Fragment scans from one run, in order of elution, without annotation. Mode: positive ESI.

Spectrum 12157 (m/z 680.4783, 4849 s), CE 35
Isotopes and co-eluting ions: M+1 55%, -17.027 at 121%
254.834	15
266.260	16
277.062	24
279.047	38
331.788	25
373.235	33
386.142	20
409.265	16
428.991	33
440.206	16
462.192	24
482.503	18
544.471	22
549.313	29
563.962	26
564.570	34
577.178	26
608.557	37
618.678	27
619.588	21
623.677	21
635.324	33
645.209	24
647.920	16
661.374	44
662.060	53
662.749	100
663.497	69

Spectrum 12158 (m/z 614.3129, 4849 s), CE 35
195.241	15
222.111	12
313.202	17
365.364	28
371.086	20
377.344	17
381.435	14
395.237	13
396.304	24
471.738	18
493.059	33
499.774	24
507.652	16
510.746	16
518.440	17
524.587	20
533.948	12
550.658	18
568.093	60
568.898	22
578.426	17
579.301	36
581.719	20
593.511	46
595.409	92
596.296	100
601.393	24
604.602	53

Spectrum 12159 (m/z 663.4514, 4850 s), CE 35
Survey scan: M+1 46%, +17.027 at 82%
495.367	5
496.482	7
551.342	34
552.404	52
607.394	78
608.341	100
646.454	2

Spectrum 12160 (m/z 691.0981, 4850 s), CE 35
255.294	23
309.222	37
335.175	39
421.317	24
441.237	56
457.445	45
462.222	45
471.736	27
489.531	21
503.370	28
519.292	33
525.531	31
529.470	28
535.018	22
550.179	27
602.741	20
614.993	75
625.799	43
630.639	19
631.871	54
641.660	26
646.564	27
648.342	31
649.668	52
655.551	41
672.781	100
673.828	73
685.971	49

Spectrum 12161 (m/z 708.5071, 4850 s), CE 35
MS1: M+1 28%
582.088	4
583.071	2
607.539	17
616.943	2
620.160	6
663.411	100
690.330	6

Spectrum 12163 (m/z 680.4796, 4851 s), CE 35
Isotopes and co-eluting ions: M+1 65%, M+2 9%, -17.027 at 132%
309.028	8
329.141	12
352.049	14
358.158	19
363.400	19
379.944	10
383.332	7
398.222	18
409.070	9
415.465	19
422.652	8
473.203	13
513.677	12
544.755	16
546.545	7
564.092	16
588.289	8
606.711	8
622.106	10
623.793	9
634.308	39
635.287	25
639.497	14
661.302	53
662.211	100
663.055	27
666.983	33
672.290	9

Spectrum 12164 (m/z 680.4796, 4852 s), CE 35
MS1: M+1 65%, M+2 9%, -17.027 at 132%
264.126	15
265.188	21
313.178	17
367.218	34
421.072	23
427.160	22
435.289	26
457.481	30
509.379	17
510.878	27
521.577	17
531.969	22
547.399	19
568.611	25
577.670	36
582.106	16
622.912	57
624.878	15
625.773	57
633.301	49
635.295	15
637.391	30
645.208	16
658.001	27
662.549	49
663.549	100
666.115	48
669.268	29

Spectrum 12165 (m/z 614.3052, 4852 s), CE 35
315.377	8
357.136	8
367.435	9
369.333	14
385.200	9
389.213	7
395.469	13
396.487	20
419.410	9
430.281	10
476.148	10
485.356	10
490.214	7
500.474	14
527.348	10
534.010	10
555.193	10
560.452	21
567.516	8
568.431	12
569.719	36
573.056	13
590.300	8
592.484	13
595.568	100
596.482	81
597.291	35
604.954	29

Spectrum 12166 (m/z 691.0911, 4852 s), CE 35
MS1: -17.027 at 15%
319.277	23
367.397	19
384.343	15
421.296	15
427.426	26
434.441	14
460.367	12
475.753	13
485.592	30
509.920	13
524.813	20
536.464	17
577.644	25
603.552	21
633.251	27
636.796	21
642.694	17
645.331	35
646.789	15
648.124	23
654.879	16
659.495	46
661.516	52
669.637	19
672.183	100
673.460	84
676.337	12
682.230	71

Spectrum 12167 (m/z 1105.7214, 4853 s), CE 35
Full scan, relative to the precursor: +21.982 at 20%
448.256	37
561.505	100
631.461	13
658.615	13
756.667	73
1014.087	11
1086.327	58
1087.207	87
1087.877	28

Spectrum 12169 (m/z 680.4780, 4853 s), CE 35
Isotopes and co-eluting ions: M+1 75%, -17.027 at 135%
232.200	31
292.190	21
305.367	16
335.296	21
363.393	24
375.788	17
392.405	18
395.342	32
415.187	40
429.173	31
452.284	20
474.203	31
490.479	26
492.258	23
508.295	27
578.134	29
582.544	34
610.431	43
623.378	18
635.506	24
643.828	63
649.504	26
654.906	20
662.256	100
663.203	89
665.244	30
670.061	28
670.990	100

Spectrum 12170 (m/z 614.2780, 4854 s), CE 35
337.419	13
367.190	12
383.302	17
395.417	17
416.366	16
422.357	14
466.696	14
486.304	24
498.198	19
509.289	19
513.680	16
528.776	14
539.460	18
552.048	12
555.439	16
557.384	14
567.672	21
568.425	24
569.642	21
577.622	15
581.337	13
586.449	14
594.344	16
595.398	26
596.352	100
597.398	25
604.732	24
605.787	32

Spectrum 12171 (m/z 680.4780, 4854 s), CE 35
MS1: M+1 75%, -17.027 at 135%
319.002	7
382.263	10
385.712	8
419.249	7
429.718	6
431.477	6
475.284	7
479.562	6
512.558	4
533.483	8
545.485	4
546.493	8
551.623	6
581.498	14
603.235	6
621.068	5
623.410	15
624.698	8
625.396	11
627.064	4
632.733	13
645.487	5
647.596	7
649.688	9
658.608	8
663.367	100
664.431	5
667.063	10

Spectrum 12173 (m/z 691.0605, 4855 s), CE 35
282.185	24
338.287	24
410.173	21
461.361	31
465.153	20
472.235	17
481.500	31
484.052	33
484.942	17
491.567	35
495.269	24
557.312	26
584.385	27
586.649	24
587.692	30
627.137	23
631.268	38
631.994	19
652.652	40
654.367	22
655.247	48
668.306	33
672.767	100
673.655	44
676.493	21
677.380	36
678.598	21
682.575	35

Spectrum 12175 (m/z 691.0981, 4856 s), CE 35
302.228	16
381.203	13
393.321	13
423.316	16
464.363	15
473.454	15
490.521	20
507.056	13
534.242	19
544.528	20
553.471	21
565.617	12
577.613	57
581.487	17
603.571	19
610.820	21
638.906	21
644.510	24
645.179	21
647.621	18
655.797	33
662.159	13
663.954	25
667.474	30
671.590	12
672.465	100
673.630	70
681.994	29

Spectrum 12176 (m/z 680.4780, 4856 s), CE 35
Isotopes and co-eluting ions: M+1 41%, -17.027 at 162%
350.870	7
419.324	9
423.182	6
428.339	12
434.414	8
449.275	8
451.371	9
458.364	16
465.335	9
467.203	9
487.047	9
495.228	11
508.844	12
535.459	8
554.719	12
567.240	10
577.316	9
593.311	12
610.973	8
621.558	15
625.167	10
635.103	8
640.003	20
645.144	15
662.913	36
663.624	100
664.650	21
671.808	9

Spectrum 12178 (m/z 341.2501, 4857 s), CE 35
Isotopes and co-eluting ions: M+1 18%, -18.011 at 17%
109.087	3
120.993	5
121.952	3
123.027	2
135.170	6
147.001	4
149.119	3
161.067	4
175.117	3
189.015	2
203.198	2
217.147	3
232.182	2
245.176	2
246.127	2
247.231	6
323.305	79
324.286	100

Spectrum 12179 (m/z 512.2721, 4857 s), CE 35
219.231	11
222.966	12
235.250	10
237.082	15
251.162	10
267.265	16
268.151	14
299.953	10
360.325	14
378.313	9
379.067	10
383.297	24
386.194	13
419.106	23
434.039	35
445.058	11
449.441	9
450.241	10
452.523	24
453.676	20
455.283	42
477.347	19
484.360	16
491.136	13
493.658	96
494.354	100
494.963	10
507.781	10

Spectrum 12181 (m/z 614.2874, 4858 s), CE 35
211.214	12
395.447	22
399.278	11
405.445	11
465.040	22
467.293	11
480.719	14
483.506	14
515.579	28
527.245	17
552.453	10
555.839	13
557.451	12
565.471	14
567.327	18
568.079	22
569.093	26
570.777	11
571.420	14
577.205	13
578.030	9
579.263	12
581.544	8
591.642	13
595.471	44
596.226	100
597.057	36
604.664	28

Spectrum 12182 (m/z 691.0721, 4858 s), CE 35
233.138	10
383.243	10
440.486	7
461.478	13
471.806	16
473.812	8
481.439	9
532.974	13
567.426	8
575.461	11
595.093	11
597.379	37
615.953	11
629.049	7
630.412	19
642.705	12
644.493	10
646.181	14
649.729	11
653.104	19
654.425	27
655.292	28
657.908	25
660.165	7
661.503	19
672.467	78
673.665	100
678.000	19

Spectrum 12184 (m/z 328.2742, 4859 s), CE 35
128.935	4
143.029	2
144.056	3
186.163	3
214.117	3
228.250	3
249.116	3
250.299	8
282.174	6
287.030	2
292.307	3
309.181	9
310.298	100

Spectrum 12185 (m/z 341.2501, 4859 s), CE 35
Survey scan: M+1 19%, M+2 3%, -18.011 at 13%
109.048	2
121.121	5
134.941	5
136.149	2
147.001	3
149.106	2
160.989	3
162.066	2
189.087	2
217.107	3
247.255	6
301.139	2
305.297	2
323.301	70
324.295	100

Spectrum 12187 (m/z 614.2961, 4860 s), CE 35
231.900	11
243.911	12
282.309	16
283.233	12
353.289	9
360.314	15
365.130	19
370.175	10
371.367	9
439.344	13
448.373	13
453.290	22
500.033	16
523.428	17
524.337	10
525.345	13
550.534	14
551.697	12
555.227	13
561.070	16
567.973	20
569.415	10
581.860	15
582.701	21
591.733	14
595.525	100
596.507	55
604.646	12

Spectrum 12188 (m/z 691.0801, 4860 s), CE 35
335.263	9
385.243	19
388.060	11
407.005	20
434.790	15
463.464	8
465.749	8
525.951	10
531.702	13
535.425	12
545.677	8
556.629	16
564.343	8
578.767	8
593.465	10
597.596	15
602.416	7
618.896	16
631.629	8
634.143	20
652.412	13
653.143	11
655.384	43
659.372	10
660.706	19
671.893	45
672.649	43
673.369	100

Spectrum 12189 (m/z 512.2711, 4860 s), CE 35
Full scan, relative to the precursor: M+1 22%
182.966	9
208.216	11
265.220	9
268.172	9
293.352	16
295.245	8
305.138	9
308.197	9
381.164	23
400.792	9
423.300	26
424.797	8
425.665	10
438.151	18
448.010	8
450.529	10
453.213	11
456.252	10
463.505	10
466.084	31
468.914	17
470.770	20
481.237	14
483.799	9
494.543	100
495.382	17
503.094	22
503.868	25

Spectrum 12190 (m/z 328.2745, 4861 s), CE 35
129.167	4
144.135	4
154.989	5
170.114	2
186.122	4
187.213	6
213.203	5
214.207	3
227.241	2
228.224	2
249.194	5
250.303	7
282.332	8
287.136	3
291.992	4
309.360	19
310.190	100
311.058	2

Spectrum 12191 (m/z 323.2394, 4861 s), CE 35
106.936	11
121.044	11
135.081	18
141.121	8
148.951	11
153.100	8
157.055	10
169.050	15
175.040	9
177.128	11
179.139	10
183.173	23
185.101	12
209.059	8
239.193	16
245.190	29
247.266	32
263.205	8
265.192	18
267.335	11
268.229	11
277.112	18
279.231	7
281.348	22
281.997	11
295.215	20
305.328	100
308.325	17

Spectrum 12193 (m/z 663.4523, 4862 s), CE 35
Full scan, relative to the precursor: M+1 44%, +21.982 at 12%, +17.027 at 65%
495.341	7
551.425	50
607.385	100

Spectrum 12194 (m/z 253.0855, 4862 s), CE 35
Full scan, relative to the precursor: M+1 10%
102.913	3
118.938	4
123.160	3
129.064	17
132.994	3
135.068	5
137.144	3
139.097	3
147.118	3
150.978	100
151.885	6
167.035	4
168.989	6
175.060	3
179.080	3
182.190	3
185.186	5
195.224	4
197.015	9
207.154	8
211.105	3
212.118	4
224.167	3
225.206	14
232.101	5
235.144	29
238.039	19
239.104	3

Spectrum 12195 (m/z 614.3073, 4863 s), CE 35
245.121	9
262.288	11
285.918	10
344.931	11
375.117	10
378.106	12
386.285	11
396.322	34
411.354	12
443.356	14
465.283	8
495.891	14
503.590	18
511.437	14
547.451	9
553.314	50
554.585	8
568.296	52
581.444	26
582.959	20
586.101	14
590.770	23
591.814	8
595.689	82
596.433	100
597.285	19
599.334	17
605.567	21

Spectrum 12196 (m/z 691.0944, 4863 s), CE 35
248.987	23
261.073	23
331.140	49
372.211	23
429.222	32
475.424	66
526.320	60
563.412	25
566.257	24
573.480	29
577.595	27
580.924	23
582.285	19
593.220	19
613.413	19
614.150	38
619.256	30
631.662	35
635.591	55
644.890	56
645.491	35
646.772	62
647.449	45
655.652	26
659.317	28
671.959	25
672.726	100
673.603	50

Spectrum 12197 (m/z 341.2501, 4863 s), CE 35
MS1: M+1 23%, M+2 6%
109.034	3
121.042	4
135.015	4
147.008	2
149.079	3
160.998	3
175.165	3
217.147	3
231.249	3
247.283	7
248.304	4
301.032	3
305.227	3
306.306	4
314.368	4
323.276	80
324.289	100

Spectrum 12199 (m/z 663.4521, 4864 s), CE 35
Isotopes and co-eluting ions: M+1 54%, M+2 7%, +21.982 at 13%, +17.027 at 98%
495.400	8
551.301	52
607.343	100
645.075	2

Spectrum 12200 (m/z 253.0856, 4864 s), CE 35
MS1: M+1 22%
95.023	3
105.131	3
107.063	4
109.088	3
122.891	3
129.054	4
129.957	3
134.996	4
141.014	3
151.098	100
152.114	8
155.136	3
161.165	3
166.993	6
179.125	6
183.236	3
195.150	11
197.076	10
207.028	9
209.001	4
210.123	4
211.066	7
224.156	4
225.205	13
234.034	5
235.088	24
238.142	24
239.119	6

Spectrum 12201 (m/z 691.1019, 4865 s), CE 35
269.278	24
301.168	7
335.410	9
355.764	12
387.427	15
404.387	9
407.360	11
419.408	12
422.498	7
483.086	23
535.612	13
587.580	14
618.794	14
619.786	21
620.777	16
646.592	8
647.885	8
653.314	7
658.654	7
659.314	16
666.702	12
668.891	10
672.225	49
673.436	100
674.182	13
675.686	12
680.807	20
682.141	40

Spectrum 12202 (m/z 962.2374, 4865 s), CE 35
367.036	12
585.806	10
629.541	36
689.427	5
734.321	23
794.739	34
798.739	10
805.333	22
815.693	28
831.539	9
847.949	43
870.122	66
878.751	68
880.047	8
893.162	47
910.508	8
916.399	100
924.514	21
925.652	30
930.001	19
943.354	17
944.709	93
957.495	12
960.567	12

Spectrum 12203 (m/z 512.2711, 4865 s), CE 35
165.184	23
203.075	16
271.113	8
291.345	43
305.072	8
308.209	10
339.085	13
340.279	8
341.040	11
371.127	10
384.021	13
391.113	18
398.360	9
402.840	39
411.132	13
418.252	8
445.254	16
452.458	21
454.532	9
472.953	12
475.944	28
481.309	25
486.313	16
490.288	8
493.457	27
494.542	100
495.374	36
503.528	55

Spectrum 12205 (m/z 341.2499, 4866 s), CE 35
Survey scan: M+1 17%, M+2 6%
120.997	4
135.026	4
149.156	3
217.233	2
231.167	2
305.329	2
323.250	100

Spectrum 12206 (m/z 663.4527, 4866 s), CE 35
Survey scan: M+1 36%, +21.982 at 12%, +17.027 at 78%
495.435	7
551.288	55
607.341	100

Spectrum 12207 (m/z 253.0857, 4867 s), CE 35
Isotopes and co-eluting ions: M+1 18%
81.035	3
103.041	3
109.020	2
122.031	2
129.070	7
146.975	3
151.007	100
152.098	13
153.158	2
161.159	2
165.021	3
169.155	3
174.972	4
177.067	3
191.245	3
193.225	3
195.042	3
197.232	11
207.166	4
211.082	9
224.260	3
225.247	17
226.138	4
230.239	2
232.127	5
235.083	32
238.074	13

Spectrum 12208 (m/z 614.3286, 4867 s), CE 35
205.178	16
240.928	20
253.254	25
293.363	17
324.992	17
333.327	17
389.700	28
395.243	17
398.126	17
423.077	18
441.727	18
463.866	24
483.482	18
508.496	54
525.819	22
533.349	16
540.209	19
554.736	24
558.543	17
567.804	34
568.501	25
570.817	16
572.888	43
577.276	21
581.746	41
595.343	100
596.248	77
597.430	23

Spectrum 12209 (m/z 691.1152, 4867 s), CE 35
278.330	31
286.183	15
290.709	21
410.379	24
471.500	17
478.972	21
500.234	35
518.368	23
535.042	42
548.678	21
569.452	16
598.383	27
604.566	37
606.767	22
631.739	28
632.557	17
633.634	59
636.409	18
644.735	33
646.722	27
649.219	30
652.167	31
661.932	33
667.889	15
670.068	26
672.381	74
673.474	100
674.155	19

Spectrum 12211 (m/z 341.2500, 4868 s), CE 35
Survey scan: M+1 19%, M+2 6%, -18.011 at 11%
109.055	2
121.097	4
135.042	4
147.079	3
149.001	2
161.039	3
217.202	2
231.177	3
247.236	6
305.319	3
323.271	100

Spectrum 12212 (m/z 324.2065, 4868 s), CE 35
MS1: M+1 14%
212.058	3
268.169	100

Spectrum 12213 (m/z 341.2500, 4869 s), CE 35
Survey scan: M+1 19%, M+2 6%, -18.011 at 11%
109.053	2
247.223	3
307.162	6
325.362	100

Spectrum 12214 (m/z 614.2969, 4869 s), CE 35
283.347	8
333.147	8
334.782	8
345.220	10
363.137	11
396.399	23
412.679	7
415.431	8
479.330	7
483.280	18
525.439	10
528.804	7
535.153	15
544.787	16
548.682	9
555.889	10
564.461	7
567.004	22
568.030	21
570.524	11
577.258	12
577.884	7
579.081	12
587.276	8
595.892	100
596.695	49
604.871	13
606.345	7

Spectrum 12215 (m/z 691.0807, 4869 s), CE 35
253.235	35
353.401	23
437.516	21
447.781	32
469.049	20
494.137	18
514.778	21
557.839	26
561.411	26
573.462	21
583.718	28
587.520	30
593.250	28
600.464	23
610.974	39
618.797	36
631.100	25
635.481	45
636.527	23
641.800	25
645.527	19
646.667	29
649.883	26
654.832	100
669.107	39
671.727	44
672.863	93
673.676	96

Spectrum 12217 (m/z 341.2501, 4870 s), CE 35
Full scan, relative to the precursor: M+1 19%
121.075	3
135.100	4
147.049	2
161.070	2
217.156	2
247.261	5
305.231	2
323.253	100

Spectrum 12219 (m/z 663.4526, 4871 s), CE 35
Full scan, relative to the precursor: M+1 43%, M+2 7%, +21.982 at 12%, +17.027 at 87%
495.511	3
496.380	4
551.305	31
552.347	51
607.347	62
608.478	100
646.593	3

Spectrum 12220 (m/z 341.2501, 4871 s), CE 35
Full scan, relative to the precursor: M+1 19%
307.168	7
325.316	100

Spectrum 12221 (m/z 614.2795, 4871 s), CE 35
227.081	11
346.140	10
360.303	18
396.381	16
406.187	9
411.384	13
460.265	13
464.394	12
509.228	16
513.658	19
540.256	13
543.067	13
551.618	13
554.383	12
555.472	12
558.517	18
559.564	31
565.193	14
567.360	46
568.368	37
578.174	11
582.093	34
586.409	30
588.619	12
590.785	42
595.351	41
596.363	100
598.906	14

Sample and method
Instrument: LTQ-FT (Thermo Fisher Scientific)
Sample: a blank or control run
Title: LC-MS analysis of parsley
